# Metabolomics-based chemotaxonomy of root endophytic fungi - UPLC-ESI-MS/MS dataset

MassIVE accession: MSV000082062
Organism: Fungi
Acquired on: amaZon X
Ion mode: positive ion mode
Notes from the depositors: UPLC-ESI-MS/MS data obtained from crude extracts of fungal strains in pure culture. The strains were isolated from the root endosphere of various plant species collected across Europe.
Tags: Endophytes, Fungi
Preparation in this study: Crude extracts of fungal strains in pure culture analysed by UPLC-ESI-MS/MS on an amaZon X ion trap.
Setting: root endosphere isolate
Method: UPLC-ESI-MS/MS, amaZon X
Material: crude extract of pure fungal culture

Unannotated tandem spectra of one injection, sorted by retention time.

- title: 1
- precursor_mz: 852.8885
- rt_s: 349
No.	Peak m/z	RelativeIntensity %
1	366.334	1
2	380.293	2
3	398.318	21
4	399.361	8
5	560.358	4
6	561.428	1
7	706.459	100
8	707.412	48
9	708.386	10

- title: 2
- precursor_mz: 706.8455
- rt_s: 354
No.	Peak m/z	RelativeIntensity %
1	366.241	1
2	367.417	1
3	381.284	2
4	398.329	52
5	399.333	12
6	440.240	1
7	528.459	1
8	560.328	100
9	561.357	34
10	562.387	4
11	563.360	1

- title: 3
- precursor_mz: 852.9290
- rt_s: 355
No.	Peak m/z	RelativeIntensity %
1	380.322	2
2	381.341	2
3	398.343	34
4	399.307	5
5	560.361	2
6	706.402	100
7	707.407	50
8	708.436	12
9	709.439	2

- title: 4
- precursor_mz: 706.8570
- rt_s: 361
No.	Peak m/z	RelativeIntensity %
1	366.316	1
2	367.245	1
3	380.314	6
4	398.335	36
5	399.277	10
6	399.346	2
7	558.183	1
8	560.338	100
9	561.314	42
10	562.286	8
11	688.350	1

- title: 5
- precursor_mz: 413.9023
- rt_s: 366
No.	Peak m/z	RelativeIntensity %
1	145.110	4
2	146.106	6
3	150.084	8
4	157.174	4
5	159.172	6
6	167.157	6
7	171.084	5
8	174.084	4
9	185.157	4
10	201.241	5
11	211.187	7
12	251.215	16
13	265.147	4
14	267.095	4
15	269.091	7
16	281.042	8
17	285.022	4
18	297.022	4
19	300.064	5
20	343.232	4
21	344.206	4
22	354.079	6
23	355.115	4
24	364.105	7
25	368.072	5
26	375.963	8
27	379.061	4
28	382.322	41
29	383.351	4
30	394.239	16
31	395.083	10
32	396.299	100
33	397.089	27
34	397.263	19
35	399.299	4
36	412.335	50

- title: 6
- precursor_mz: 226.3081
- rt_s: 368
No.	Peak m/z	RelativeIntensity %
1	100.136	15
2	109.115	6
3	123.146	4
4	130.053	2
5	133.178	6
6	147.084	6
7	149.002	9
8	156.049	5
9	164.991	14
10	167.095	21
11	173.147	4
12	175.178	4
13	182.022	18
14	183.082	2
15	188.991	5
16	190.241	2
17	191.087	7
18	192.991	2
19	196.178	3
20	201.901	2
21	202.166	6
22	206.032	16
23	207.126	27
24	208.172	100
25	209.120	37
26	209.774	6

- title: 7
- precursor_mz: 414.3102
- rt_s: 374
No.	Peak m/z	RelativeIntensity %
1	126.117	5
2	145.116	4
3	147.172	3
4	150.123	3
5	157.119	5
6	184.023	3
7	211.118	3
8	225.993	4
9	253.154	11
10	255.079	3
11	267.162	5
12	269.994	2
13	271.204	3
14	275.137	3
15	281.990	3
16	324.203	3
17	333.164	3
18	342.270	3
19	354.971	2
20	360.354	3
21	365.074	3
22	377.159	4
23	381.017	5
24	382.133	9
25	382.377	3
26	387.188	3
27	387.710	2
28	390.053	4
29	394.213	10
30	395.043	12
31	395.277	5
32	396.267	100
33	397.277	55
34	398.251	10
35	399.218	4
36	412.268	86

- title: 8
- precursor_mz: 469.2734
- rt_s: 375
No.	Peak m/z	RelativeIntensity %
1	241.131	2
2	251.087	1
3	306.136	1
4	308.038	2
5	312.141	1
6	313.191	1
7	322.052	1
8	333.114	4
9	333.884	1
10	339.021	1
11	356.164	1
12	377.095	6
13	378.114	100
14	379.109	23
15	380.138	4
16	406.266	2
17	409.123	1
18	411.168	1
19	422.127	1
20	422.918	1
21	423.248	1
22	424.094	2
23	425.064	2
24	432.087	1
25	432.993	1
26	433.312	1
27	434.012	2
28	435.182	2
29	436.036	3
30	450.105	8
31	450.303	1
32	451.136	12
33	452.157	11
34	453.211	11

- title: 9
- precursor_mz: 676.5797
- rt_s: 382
No.	Peak m/z	RelativeIntensity %
1	333.115	17
2	335.152	19
3	398.351	89
4	399.379	12
5	478.318	12
6	498.155	16
7	521.265	16
8	530.337	100
9	531.340	22
10	538.191	20
11	540.058	18
12	541.033	17
13	546.184	16
14	549.268	12
15	558.067	15
16	588.245	14
17	614.840	12
18	616.250	20
19	628.843	17
20	631.167	21
21	631.835	13
22	632.181	23
23	633.232	82
24	634.285	24
25	638.102	12
26	640.055	23
27	640.981	12
28	643.183	21
29	645.113	23
30	645.429	20
31	648.206	15
32	657.181	99
33	658.088	61
34	658.318	14
35	659.275	74
36	660.091	26

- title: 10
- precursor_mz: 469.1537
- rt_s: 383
No.	Peak m/z	RelativeIntensity %
1	214.190	2
2	340.068	2
3	355.189	3
4	356.048	3
5	357.108	2
6	359.097	2
7	367.210	2
8	375.155	9
9	376.136	100
10	377.121	20
11	378.128	34
12	379.110	5
13	380.099	3
14	406.235	2
15	407.235	3
16	409.241	3
17	410.075	2
18	422.204	2
19	423.158	3
20	428.064	2
21	432.104	2
22	432.650	2
23	433.050	2
24	433.248	3
25	434.025	2
26	434.193	2
27	436.966	2
28	438.209	3
29	439.137	3
30	440.985	2
31	442.172	3
32	449.148	8
33	450.175	11
34	451.194	12
35	452.099	16
36	453.193	7

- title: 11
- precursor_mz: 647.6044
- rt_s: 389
No.	Peak m/z	RelativeIntensity %
1	449.155	2
2	472.265	7
3	490.171	2
4	500.124	3
5	500.374	4
6	501.266	2
7	502.369	2
8	506.315	4
9	507.226	2
10	510.096	2
11	516.300	3
12	534.114	2
13	534.362	2
14	540.297	2
15	557.299	27
16	558.339	10
17	575.320	7
18	576.284	3
19	583.255	3
20	585.328	18
21	586.282	5
22	587.219	2
23	601.289	15
24	602.382	8
25	603.285	100
26	604.254	31
27	605.316	7
28	611.290	10
29	612.262	2
30	619.320	16
31	620.251	4
32	620.430	2
33	621.372	2
34	629.284	100
35	630.268	33
36	631.276	4

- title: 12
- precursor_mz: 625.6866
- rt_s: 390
No.	Peak m/z	RelativeIntensity %
1	272.117	1
2	460.168	5
3	461.157	2
4	462.170	5
5	463.259	3
6	487.069	1
7	488.137	100
8	489.109	30
9	490.140	5
10	580.242	1
11	589.263	12
12	589.893	1
13	590.301	6
14	594.399	1
15	606.162	1
16	607.305	100
17	607.802	2
18	608.242	35
19	609.171	3
20	616.086	1

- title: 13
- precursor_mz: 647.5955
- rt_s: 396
No.	Peak m/z	RelativeIntensity %
1	387.259	2
2	462.259	3
3	472.265	3
4	473.384	3
5	500.323	8
6	501.329	5
7	506.208	4
8	510.138	2
9	516.346	2
10	518.308	2
11	541.217	4
12	557.291	33
13	557.952	2
14	558.289	8
15	559.329	3
16	575.385	7
17	576.291	4
18	583.292	3
19	585.339	21
20	585.931	2
21	586.214	3
22	601.324	18
23	602.353	7
24	603.277	100
25	604.285	41
26	605.313	6
27	611.226	10
28	612.304	4
29	614.096	2
30	619.304	21
31	620.333	6
32	621.240	2
33	628.279	5
34	629.290	89
35	630.271	26
36	631.314	7

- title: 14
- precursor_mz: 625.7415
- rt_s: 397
No.	Peak m/z	RelativeIntensity %
1	293.011	2
2	307.070	2
3	308.207	1
4	325.099	17
5	326.102	6
6	351.070	2
7	415.144	1
8	460.019	3
9	462.163	100
10	463.135	24
11	464.164	2
12	487.040	3
13	487.348	1
14	488.130	32
15	489.110	12
16	490.053	3
17	490.204	1
18	496.109	1
19	515.129	2
20	565.223	1
21	574.095	2
22	578.027	1
23	578.862	1
24	588.634	1
25	589.289	36
26	590.255	9
27	591.084	1
28	592.090	2
29	594.914	1
30	597.257	2
31	606.115	3
32	606.309	1
33	607.261	57
34	607.828	3
35	608.296	19
36	609.298	2

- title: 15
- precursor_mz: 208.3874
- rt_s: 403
No.	Peak m/z	RelativeIntensity %
1	110.089	100
2	124.114	80
3	151.054	18
4	180.147	24

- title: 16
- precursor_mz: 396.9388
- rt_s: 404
No.	Peak m/z	RelativeIntensity %
1	115.041	12
2	121.101	8
3	126.154	19
4	128.094	15
5	129.092	11
6	133.134	23
7	141.086	7
8	142.070	25
9	143.100	23
10	145.088	16
11	147.138	29
12	150.185	13
13	152.135	10
14	155.047	13
15	157.151	74
16	159.111	31
17	164.131	18
18	166.168	19
19	169.091	16
20	171.094	19
21	175.141	12
22	182.081	9
23	183.096	20
24	185.153	15
25	197.140	24
26	211.132	28
27	213.107	11
28	225.136	13
29	253.158	51
30	327.288	100
31	328.245	10
32	340.221	9
33	368.254	7
34	380.328	34
35	382.307	72
36	383.302	78

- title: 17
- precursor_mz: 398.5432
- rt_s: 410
No.	Peak m/z	RelativeIntensity %
1	117.053	7
2	120.991	15
3	128.033	22
4	129.005	23
5	131.053	13
6	132.147	28
7	142.053	8
8	145.048	44
9	147.090	25
10	152.146	13
11	155.080	4
12	157.080	48
13	159.054	32
14	160.204	5
15	161.210	15
16	171.141	48
17	175.078	5
18	185.053	23
19	186.178	29
20	197.228	36
21	209.079	3
22	211.209	13
23	213.018	3
24	227.074	2
25	237.053	12
26	253.068	58
27	254.115	23
28	271.147	21
29	327.290	77
30	328.117	16
31	352.147	10
32	380.163	45
33	380.410	3
34	382.301	100
35	383.260	7
36	384.258	25

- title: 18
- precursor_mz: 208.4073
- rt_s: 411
No.	Peak m/z	RelativeIntensity %
1	109.088	100
2	110.161	33
3	115.240	40
4	176.177	18
5	188.986	9

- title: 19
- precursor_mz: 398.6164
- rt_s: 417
No.	Peak m/z	RelativeIntensity %
1	121.158	8
2	126.075	10
3	129.064	16
4	133.104	8
5	141.029	7
6	142.049	9
7	143.050	9
8	145.171	7
9	147.091	21
10	157.108	48
11	159.132	17
12	163.133	8
13	175.064	18
14	185.126	20
15	195.114	6
16	197.112	15
17	211.175	11
18	224.100	7
19	225.143	8
20	253.238	61
21	260.274	7
22	271.232	19
23	311.335	8
24	326.227	10
25	327.262	60
26	328.239	15
27	346.308	7
28	364.183	30
29	366.428	7
30	368.175	7
31	379.179	8
32	380.296	35
33	381.195	9
34	382.270	100
35	383.222	32
36	396.343	10

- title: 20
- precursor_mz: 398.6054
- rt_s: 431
No.	Peak m/z	RelativeIntensity %
1	135.083	16
2	143.126	26
3	145.096	42
4	147.161	17
5	157.126	41
6	159.139	35
7	161.058	38
8	173.151	20
9	183.116	29
10	197.035	15
11	199.174	24
12	211.068	21
13	237.084	15
14	241.241	35
15	253.135	80
16	253.234	16
17	256.142	36
18	266.240	18
19	271.190	25
20	285.115	22
21	295.054	17
22	327.320	51
23	338.121	16
24	351.101	18
25	353.205	35
26	355.122	25
27	364.053	26
28	365.110	27
29	368.151	17
30	380.197	69
31	381.174	100
32	381.282	15
33	382.315	40
34	383.359	53
35	393.242	19
36	396.236	17

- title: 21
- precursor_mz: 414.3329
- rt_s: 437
No.	Peak m/z	RelativeIntensity %
1	137.081	4
2	150.151	29
3	157.042	8
4	159.090	5
5	171.132	5
6	191.217	5
7	197.168	4
8	204.125	22
9	208.162	13
10	213.053	4
11	230.103	4
12	253.170	15
13	255.132	4
14	271.214	12
15	284.166	4
16	315.881	4
17	326.145	4
18	327.122	4
19	342.246	6
20	360.038	5
21	370.231	4
22	377.200	8
23	378.203	8
24	379.228	5
25	381.086	4
26	382.282	36
27	383.233	7
28	384.884	5
29	392.741	4
30	394.273	5
31	395.191	22
32	396.263	100
33	397.276	38
34	398.330	9
35	405.866	4
36	412.313	35

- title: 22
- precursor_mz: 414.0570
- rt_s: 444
No.	Peak m/z	RelativeIntensity %
1	126.123	10
2	150.125	16
3	157.165	19
4	159.041	11
5	176.113	15
6	204.146	13
7	208.180	34
8	224.230	8
9	240.090	8
10	258.067	9
11	268.102	9
12	271.116	11
13	296.132	9
14	299.165	10
15	301.078	9
16	338.048	10
17	352.200	39
18	353.204	21
19	354.098	10
20	368.126	12
21	369.074	9
22	370.330	8
23	376.118	8
24	377.243	35
25	379.135	9
26	380.167	11
27	381.045	13
28	382.165	24
29	384.164	13
30	386.005	26
31	394.264	60
32	395.205	74
33	396.275	100
34	397.116	57
35	397.265	8
36	398.112	12

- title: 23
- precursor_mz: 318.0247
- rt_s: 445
No.	Peak m/z	RelativeIntensity %
1	131.093	5
2	134.065	10
3	146.090	8
4	147.158	17
5	148.130	7
6	157.152	4
7	158.110	4
8	160.102	20
9	161.089	6
10	173.050	5
11	174.122	13
12	187.093	15
13	188.138	6
14	189.150	6
15	202.083	7
16	205.130	6
17	219.089	4
18	232.108	7
19	244.202	5
20	258.213	12
21	259.287	4
22	260.174	6
23	270.164	9
24	271.146	9
25	272.230	100
26	273.199	14
27	279.252	4
28	280.043	5
29	287.247	6
30	288.243	6
31	290.122	6
32	297.209	19
33	298.149	46
34	299.065	14
35	300.235	29
36	301.210	5

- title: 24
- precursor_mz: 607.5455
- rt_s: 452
No.	Peak m/z	RelativeIntensity %
1	210.178	1
2	268.336	2
3	269.242	1
4	321.958	3
5	322.228	3
6	322.992	2
7	323.158	2
8	347.241	1
9	381.260	2
10	382.007	1
11	393.163	11
12	394.255	4
13	413.366	1
14	435.991	1
15	468.141	2
16	476.286	1
17	479.179	2
18	492.169	2
19	494.258	6
20	495.215	2
21	506.297	1
22	515.152	2
23	534.187	2
24	562.026	1
25	562.264	3
26	563.107	2
27	572.982	1
28	578.102	1
29	579.306	10
30	580.384	4
31	588.248	6
32	588.820	5
33	589.283	100
34	590.287	31
35	590.996	3
36	591.246	3

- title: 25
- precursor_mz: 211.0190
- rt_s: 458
No.	Peak m/z	RelativeIntensity %
1	112.022	38
2	113.053	51
3	144.990	23
4	148.020	14
5	149.111	24
6	153.115	40
7	155.022	21
8	167.177	13
9	173.089	45
10	175.177	11
11	181.048	4
12	191.154	25
13	191.928	38
14	193.128	100

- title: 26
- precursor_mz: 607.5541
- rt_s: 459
No.	Peak m/z	RelativeIntensity %
1	335.218	6
2	365.260	3
3	368.195	6
4	393.232	5
5	394.231	4
6	430.146	4
7	451.300	4
8	477.989	3
9	489.198	3
10	494.216	6
11	495.274	3
12	524.006	3
13	528.205	3
14	530.251	3
15	534.101	6
16	535.207	7
17	544.077	3
18	546.264	4
19	547.048	7
20	548.278	5
21	549.046	3
22	561.061	4
23	562.005	6
24	562.329	5
25	570.386	3
26	575.250	5
27	577.011	3
28	578.250	5
29	579.296	7
30	580.145	8
31	580.341	3
32	588.193	12
33	589.269	100
34	590.255	33
35	590.832	3
36	591.226	8

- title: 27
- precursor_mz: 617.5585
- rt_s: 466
No.	Peak m/z	RelativeIntensity %
1	181.199	8
2	209.095	27
3	210.039	8
4	284.055	5
5	293.351	7
6	294.028	6
7	296.149	9
8	297.082	5
9	321.876	33
10	322.152	92
11	323.212	24
12	353.285	5
13	373.116	6
14	392.831	5
15	393.230	49
16	394.264	7
17	406.061	6
18	409.245	9
19	419.134	8
20	421.226	100
21	422.204	20
22	435.202	6
23	488.220	5
24	496.246	5
25	499.169	21
26	504.076	7
27	534.147	6
28	572.081	44
29	572.945	5
30	581.192	7
31	587.172	5
32	590.178	22
33	598.214	10
34	599.197	14
35	600.213	22
36	601.170	7

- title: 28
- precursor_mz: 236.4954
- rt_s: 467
No.	Peak m/z	RelativeIntensity %
1	110.136	52
2	118.029	76
3	122.087	14
4	135.147	18
5	143.115	22
6	147.103	17
7	159.034	27
8	161.059	17
9	161.212	15
10	164.117	11
11	167.146	13
12	175.119	26
13	176.017	16
14	177.210	32
15	179.029	26
16	189.062	16
17	191.087	41
18	194.956	29
19	204.160	26
20	206.146	16
21	217.135	100
22	218.048	19
23	219.119	11

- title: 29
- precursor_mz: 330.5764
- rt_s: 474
No.	Peak m/z	RelativeIntensity %
1	119.114	4
2	121.130	4
3	123.158	5
4	135.173	4
5	147.182	7
6	149.120	9
7	151.044	5
8	153.022	5
9	161.019	6
10	165.118	26
11	175.114	6
12	177.189	6
13	199.063	4
14	205.180	5
15	219.136	8
16	223.234	19
17	226.035	5
18	259.257	34
19	260.095	5
20	265.047	6
21	266.261	14
22	269.333	8
23	270.160	5
24	271.145	5
25	277.241	38
26	278.123	6
27	282.218	5
28	293.182	14
29	294.184	34
30	295.226	97
31	296.195	21
32	298.239	5
33	299.260	5
34	311.193	21
35	312.253	100
36	313.244	28

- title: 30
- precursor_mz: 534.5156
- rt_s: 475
No.	Peak m/z	RelativeIntensity %
1	278.953	7
2	295.086	7
3	310.065	19
4	311.003	13
5	333.165	7
6	346.098	10
7	350.106	10
8	353.119	9
9	366.286	8
10	372.152	14
11	398.233	17
12	419.034	10
13	421.205	8
14	423.189	14
15	433.332	7
16	437.092	7
17	445.353	7
18	454.227	11
19	464.198	7
20	472.239	19
21	476.044	7
22	487.014	10
23	489.196	7
24	492.127	11
25	500.201	7
26	501.071	12
27	503.161	8
28	504.190	7
29	507.043	7
30	515.235	86
31	516.212	47
32	517.137	100
33	517.847	9
34	518.166	73
35	518.362	10
36	524.182	9
